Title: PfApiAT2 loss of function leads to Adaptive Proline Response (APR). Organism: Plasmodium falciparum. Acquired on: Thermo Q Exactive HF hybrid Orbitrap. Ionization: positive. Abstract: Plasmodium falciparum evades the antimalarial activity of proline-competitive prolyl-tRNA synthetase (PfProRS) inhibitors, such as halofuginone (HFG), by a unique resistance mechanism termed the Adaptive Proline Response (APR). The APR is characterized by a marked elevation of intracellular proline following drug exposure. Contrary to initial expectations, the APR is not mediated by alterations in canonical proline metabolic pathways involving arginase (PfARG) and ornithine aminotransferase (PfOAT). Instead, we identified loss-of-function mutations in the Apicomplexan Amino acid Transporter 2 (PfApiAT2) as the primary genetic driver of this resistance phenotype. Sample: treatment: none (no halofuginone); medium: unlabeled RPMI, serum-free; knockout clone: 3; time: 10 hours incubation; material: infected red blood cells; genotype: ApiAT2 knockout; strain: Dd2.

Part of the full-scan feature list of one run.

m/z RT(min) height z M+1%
651.144 5.77 4.6e5 - -
284.318 5.77 4.5e5 - -
149.023 5.77 3.9e5 - -
284.345 5.77 3.6e5 - -
146.081 5.77 3.2e5 - -
615.179 5.77 1.4e6 - -
621.415 5.77 5.1e5 1 32
271.318 5.77 2.6e5 - -
130.159 5.78 2.0e6 - -
131.930 5.78 3.1e5 - -
674.134 5.78 3.1e5 - -
286.310 5.79 8.6e5 1 19
101.071 5.79 5.5e5 - -
270.315 5.79 1.3e6 - -
284.347 5.80 4.1e5 - -
555.292 5.80 2.6e5 - -
264.268 5.80 2.5e5 - -
588.509 5.80 2.4e5 - -
182.985 5.81 2.6e6 - -
141.958 5.81 2.4e6 - -
338.341 5.81 1.2e6 - -
697.210 5.81 1.1e6 1 48
184.986 5.81 1.0e6 - -
159.969 5.81 8.2e5 - -
172.956 5.81 5.1e5 - -
143.959 5.81 5.0e5 - -
360.374 5.81 4.7e5 - -
137.046 5.81 4.6e5 - -
113.964 5.81 3.0e5 - -
131.930 5.81 2.9e5 - -
110.020 5.81 2.8e5 - -
652.149 5.81 2.5e5 - -
140.996 5.81 2.5e5 - -
229.272 5.81 2.5e5 - -
87.055 5.81 3.3e5 - -
141.000 5.81 1.5e6 - -
340.393 5.82 2.0e6 1 30
228.268 5.82 1.3e6 - -
326.378 5.82 6.8e5 1 28
98.512 5.82 5.1e5 - -
186.981 5.82 4.1e5 - -
139.988 5.82 3.5e5 - -
286.273 5.82 2.4e5 - -
289.292 5.82 1.8e6 - -
244.263 5.82 7.0e5 1 19
83.060 5.83 3.4e5 - -
131.162 5.84 1.6e6 - -
344.352 5.84 3.5e5 1 27
316.320 5.85 2.3e6 1 22
636.422 5.85 4.7e5 1 40
358.227 5.85 3.0e5 1 33
372.243 5.85 2.9e5 1 28
423.288 5.85 2.4e5 - -
215.089 5.86 2.4e5 - -
200.237 5.86 2.0e6 1 14
312.362 5.86 1.3e6 - -
303.308 5.86 5.2e5 - -
593.441 5.86 4.2e5 2 92
634.407 5.86 2.9e5 1 44
214.100 5.86 2.9e5 - -
354.336 5.86 2.7e5 - -
101.071 5.87 6.1e5 - -
338.341 5.87 4.6e5 - -
711.200 5.87 3.1e5 - -
285.328 5.87 2.5e5 - -
298.346 5.88 7.0e5 - -
313.365 5.88 2.9e5 - -
272.294 5.88 2.4e5 - -
302.305 5.88 2.5e6 - -
430.388 5.88 6.0e5 - -
146.980 5.89 2.0e6 - -
121.966 5.89 6.0e5 - -
103.956 5.89 4.8e5 - -
131.162 5.90 2.3e6 - -
402.393 5.90 6.7e5 - -
198.128 5.90 3.9e5 - -
349.292 5.90 2.4e5 - -
608.392 5.90 9.7e5 1 38
108.081 5.90 9.4e5 - -
388.253 5.90 6.5e5 - -
328.320 5.90 4.8e5 1 28
236.237 5.90 3.4e5 - -
105.954 5.90 2.7e5 - -
123.964 5.91 3.6e5 - -
214.079 5.91 3.4e5 - -
353.935 5.91 2.9e5 - -
697.209 5.91 4.0e5 - -
228.196 5.91 2.6e5 - -
188.228 5.92 2.3e6 - -
231.143 5.92 2.8e5 - -
338.341 5.92 2.7e5 - -
186.512 5.93 2.5e5 - -
187.218 5.93 9.9e5 - -
621.415 5.93 7.9e5 - -
244.263 5.94 6.6e5 1 16
402.357 5.94 4.5e5 1 29
410.412 5.94 4.1e5 - -
393.209 5.94 4.0e5 - -
435.443 5.94 3.4e5 - -
624.386 5.94 3.4e5 - -
185.934 5.94 2.8e5 - -
147.076 5.94 6.2e5 - -
86.096 5.94 4.8e5 - -
172.956 5.94 4.3e5 - -
98.512 5.94 4.1e5 - -
222.221 5.94 2.5e5 - -
74.096 5.94 2.8e6 - -
409.409 5.95 1.3e6 - -
651.144 5.95 2.8e5 - -
214.079 5.96 3.1e5 - -
182.985 5.97 2.6e6 - -
159.969 5.97 1.1e6 - -
184.986 5.97 6.8e5 - -
98.512 5.97 3.6e5 - -
113.964 5.97 3.5e5 - -
143.959 5.97 3.2e5 - -
186.981 5.97 3.0e5 - -
74.096 5.97 2.7e6 - -
367.237 5.97 3.2e5 - -
100.076 5.97 2.6e5 - -
558.318 5.98 7.8e5 1 36
112.051 5.98 1.9e6 - -
186.236 5.98 3.6e5 - -
554.287 5.98 2.8e5 1 38
746.568 5.99 6.0e5 1 48
217.154 5.99 5.7e5 - -
303.140 5.99 8.1e5 - -
112.051 6.00 2.3e6 1 7
244.092 6.00 1.2e6 - -
256.299 6.00 1.1e6 1 17
556.303 6.00 4.2e5 1 34
615.454 6.00 3.9e5 2 78
266.074 6.00 1.0e6 1 13
530.288 6.01 2.1e6 1 31
274.274 6.01 6.7e5 - -
200.201 6.01 5.3e5 - -
214.079 6.02 2.5e5 - -
289.292 6.02 1.4e6 1 9
186.214 6.02 1.0e6 - -
187.218 6.03 4.9e5 - -
508.303 6.03 4.7e5 1 21
565.353 6.03 3.1e5 1 27
218.190 6.03 2.9e5 - -
217.107 6.05 2.9e5 - -
214.100 6.05 2.4e5 - -
157.170 6.05 2.9e5 - -
215.088 6.05 2.4e5 - -
230.140 6.06 1.8e6 - -
223.988 6.06 2.9e5 - -
186.981 6.06 2.6e5 - -
159.969 6.06 1.8e6 1 5
186.213 6.06 9.6e5 - -
172.956 6.06 7.4e5 - -
98.512 6.06 7.1e5 - -
113.964 6.06 6.3e5 - -
182.190 6.06 5.2e5 - -
353.222 6.06 4.2e5 - -
138.995 6.06 3.8e5 - -
180.990 6.06 3.8e5 - -
139.963 6.06 3.8e5 - -
131.929 6.06 3.7e5 - -
174.953 6.06 2.9e5 - -
139.988 6.06 2.6e5 - -
83.060 6.07 5.1e5 - -
224.011 6.07 2.7e5 - -
214.079 6.08 2.9e5 - -
130.166 6.09 3.7e5 - -
147.076 6.09 1.6e6 - -
130.164 6.09 9.3e5 - -
214.100 6.09 2.8e5 - -
203.139 6.10 1.4e6 1 10
298.310 6.10 9.9e5 - -
103.956 6.10 6.2e5 - -
187.218 6.10 4.7e5 - -
114.092 6.10 3.7e5 - -
455.188 6.11 9.9e5 1 22
107.070 6.11 2.7e5 - -
101.071 6.12 8.0e5 - -
250.079 6.12 7.2e5 - -
105.954 6.12 5.3e5 - -
353.935 6.12 5.1e5 - -
287.146 6.13 2.5e6 - -
121.966 6.13 1.1e6 1 4
103.956 6.13 9.7e5 - -
637.467 6.13 3.3e5 - -
233.914 6.14 2.6e5 - -
214.100 6.14 2.7e5 - -
141.000 6.14 1.6e6 - -
235.913 6.14 2.4e5 - -
412.984 6.16 3.6e5 - -
187.144 6.16 3.6e5 1 17
147.076 6.17 1.3e6 - -
186.213 6.17 8.0e5 - -
103.956 6.17 7.1e5 - -
147.076 6.18 1.6e6 1 7
182.985 6.18 1.6e6 1 4
141.958 6.18 1.5e6 - -
432.280 6.18 7.8e5 - -
159.969 6.18 6.1e5 - -
186.981 6.18 3.1e5 - -
437.235 6.18 2.6e5 - -
143.959 6.18 2.5e5 - -
186.215 6.19 9.6e5 - -
187.218 6.19 4.0e5 - -
126.022 6.19 3.2e5 - -
101.071 6.20 9.5e5 - -
186.230 6.20 8.0e5 - -
530.324 6.21 3.1e5 1 32
214.100 6.21 2.6e5 - -
121.966 6.21 4.9e5 - -
218.211 6.22 4.2e5 - -
466.329 6.22 2.7e5 1 23
127.073 6.23 3.7e5 - -
272.258 6.23 2.8e5 - -
659.481 6.24 2.4e5 2 84
147.076 6.24 1.3e6 - -
300.325 6.24 4.3e5 - -
163.133 6.25 1.3e6 - -
131.162 6.25 1.2e6 - -
214.079 6.25 3.1e5 - -
502.292 6.26 7.6e5 - -
186.213 6.26 7.1e5 - -
214.079 6.26 2.9e5 - -
282.206 6.26 2.6e5 1 24
341.352 6.27 6.2e5 1 28
172.956 6.27 3.0e5 - -
214.100 6.27 3.0e5 - -
186.230 6.28 7.3e5 - -
480.308 6.28 3.8e5 1 21
140.143 6.30 4.5e5 - -
83.060 6.32 1.6e6 - -
482.324 6.33 6.8e5 1 23
190.159 6.34 5.7e5 1 20
108.081 6.34 1.0e6 - -
146.980 6.35 1.2e6 - -
187.218 6.35 3.5e5 - -
108.081 6.36 9.9e5 1 10
256.090 6.36 6.1e5 - -
144.138 6.36 3.8e5 1 10
230.247 6.36 3.0e5 - -
186.213 6.36 6.8e5 - -
369.084 6.36 6.6e5 - -
681.493 6.36 2.4e5 2 85
111.092 6.38 2.3e5 - -
108.081 6.38 1.1e6 - -
146.165 6.38 9.9e5 - -
146.154 6.38 9.4e5 - -
252.195 6.38 5.5e5 - -
247.166 6.38 3.9e5 1 12
131.163 6.39 7.9e5 - -
83.060 6.40 1.8e6 - -
454.292 6.40 5.5e5 1 23
165.113 6.40 1.4e6 - -
102.128 6.40 1.3e6 - -
181.026 6.41 8.7e5 - -
183.024 6.41 4.2e5 - -
142.122 6.41 2.6e5 - -
282.206 6.42 3.4e5 1 18
118.065 6.43 8.3e5 - -
186.213 6.43 6.7e5 - -
186.233 6.43 2.8e5 - -
101.071 6.43 1.5e6 - -
476.306 6.45 5.4e5 1 28
248.200 6.45 4.8e5 1 21
141.138 6.45 2.4e5 - -
83.060 6.46 1.7e6 - -
187.218 6.47 3.2e5 - -
270.105 6.47 8.8e5 - -
385.378 6.47 8.1e5 1 22
285.289 6.47 4.3e5 1 19
102.128 6.47 1.3e6 - -
146.980 6.47 8.9e5 - -
186.213 6.47 5.6e5 - -
310.036 6.47 2.4e5 - -
101.071 6.49 2.1e6 - -
146.165 6.49 8.8e5 1 10
125.107 6.49 5.9e5 - -
171.149 6.50 9.6e5 - -
156.138 6.50 5.0e5 - -
118.086 6.50 3.8e5 - -
116.107 6.50 3.2e5 1 12
87.055 6.51 3.6e5 - -
100.112 6.51 2.7e5 - -
101.071 6.51 2.3e6 - -
186.213 6.51 5.8e5 - -
187.218 6.51 2.8e5 - -
108.081 6.52 8.4e5 - -
158.154 6.52 4.3e5 - -
100.112 6.52 2.5e5 - -
246.206 6.52 4.7e5 1 19
182.985 6.53 5.9e5 - -
141.958 6.53 4.7e5 - -
407.412 6.53 4.6e5 1 21
170.081 6.53 3.7e5 - -
186.215 6.54 4.7e5 - -
780.632 6.55 3.9e5 1 47
92.732 6.55 3.3e5 - -
794.604 6.55 2.7e6 1 46
792.588 6.55 1.4e6 1 50
790.573 6.56 4.9e5 1 51
147.076 6.57 1.0e6 1 7
164.092 6.57 4.8e5 - -
92.732 6.57 4.3e5 - -
284.121 6.57 2.7e5 - -
780.588 6.57 4.8e5 1 55
92.954 6.59 2.4e5 - -
90.065 6.59 1.5e6 - -
92.956 6.59 7.8e5 - -
90.177 6.59 7.0e5 - -
90.064 6.59 4.8e5 - -
93.068 6.59 3.8e5 - -
764.557 6.60 4.2e5 1 58
796.582 6.61 2.4e6 1 53
89.841 6.61 2.1e6 - -
796.619 6.61 2.1e6 1 44
752.556 6.61 1.2e6 1 47
794.567 6.61 1.2e6 1 49
770.602 6.61 1.2e6 1 41
89.953 6.61 9.7e5 - -
144.982 6.61 9.4e5 - -
772.619 6.61 9.0e5 1 58
89.840 6.61 7.8e5 - -
89.618 6.61 6.5e5 - -
89.951 6.61 3.6e5 - -
778.572 6.61 3.6e5 1 55
114.066 6.61 3.4e5 - -
750.540 6.61 2.9e5 - -
89.729 6.61 2.9e5 - -
86.951 6.62 1.6e6 - -
86.949 6.62 5.9e5 - -
87.621 6.62 3.8e5 1 11
758.603 6.63 6.5e5 1 45
90.289 6.63 5.1e5 - -
87.286 6.63 2.4e5 - -
205.097 6.63 2.7e6 - -
188.070 6.63 2.5e6 1 14
87.062 6.63 8.1e5 - -
86.727 6.63 4.4e5 - -
738.541 6.63 3.8e5 1 50
87.061 6.63 2.9e5 - -
87.510 6.63 8.2e5 - -
87.175 6.63 5.1e5 - -
130.159 6.64 1.7e6 - -
768.588 6.64 2.7e6 1 49
742.573 6.64 2.4e6 1 48
87.397 6.64 1.5e6 - -
140.143 6.64 7.2e5 - -
206.100 6.64 4.1e5 - -
276.101 6.64 3.1e5 - -
84.619 6.64 2.5e5 - -
87.621 6.65 2.2e6 - -
798.597 6.65 1.1e6 1 60
87.733 6.65 9.6e5 - -
450.357 6.65 4.5e5 1 24
768.551 6.65 3.7e5 1 39
778.538 6.65 3.0e5 1 65
756.586 6.65 2.4e5 - -
87.734 6.65 2.5e6 - -
84.507 6.65 1.4e6 - -
84.507 6.65 2.9e5 - -
197.152 6.66 3.2e5 - -
87.734 6.67 2.8e6 - -
87.510 6.67 1.7e6 - -
84.619 6.67 8.0e5 - -
87.846 6.67 6.2e5 - -
740.557 6.67 3.4e5 1 43
87.175 6.68 1.4e6 - -
87.286 6.68 6.2e5 - -
728.558 6.68 3.4e5 - -
730.573 6.69 2.0e6 1 55
84.618 6.69 1.1e6 - -
770.567 6.69 9.1e5 - -
86.065 6.69 6.1e5 - -
86.177 6.69 2.6e5 - -
84.283 6.69 1.5e6 - -
74.096 6.69 8.4e5 - -
84.283 6.69 3.5e5 - -
84.731 6.70 1.1e6 - -
761.558 6.70 1.0e6 - -
716.557 6.70 5.8e5 1 42
771.570 6.70 4.3e5 - -
760.470 6.70 3.0e5 - -
172.956 6.70 2.7e5 - -
159.969 6.70 2.6e5 - -
190.144 6.72 6.7e5 2 13
190.395 6.72 3.1e5 - -
184.073 6.73 2.2e6 1 7
414.357 6.73 7.2e5 - -
74.096 6.73 7.3e5 - -
84.060 6.73 4.6e5 - -
81.393 6.74 1.2e6 - -
82.951 6.74 6.1e5 - -
83.062 6.74 2.6e5 - -
424.341 6.75 5.6e5 - -
744.552 6.76 2.1e6 1 49
81.728 6.76 1.4e6 - -
81.392 6.76 8.1e5 - -
704.556 6.76 2.4e5 - -
81.394 6.77 2.5e6 - -
81.729 6.77 2.5e6 - -
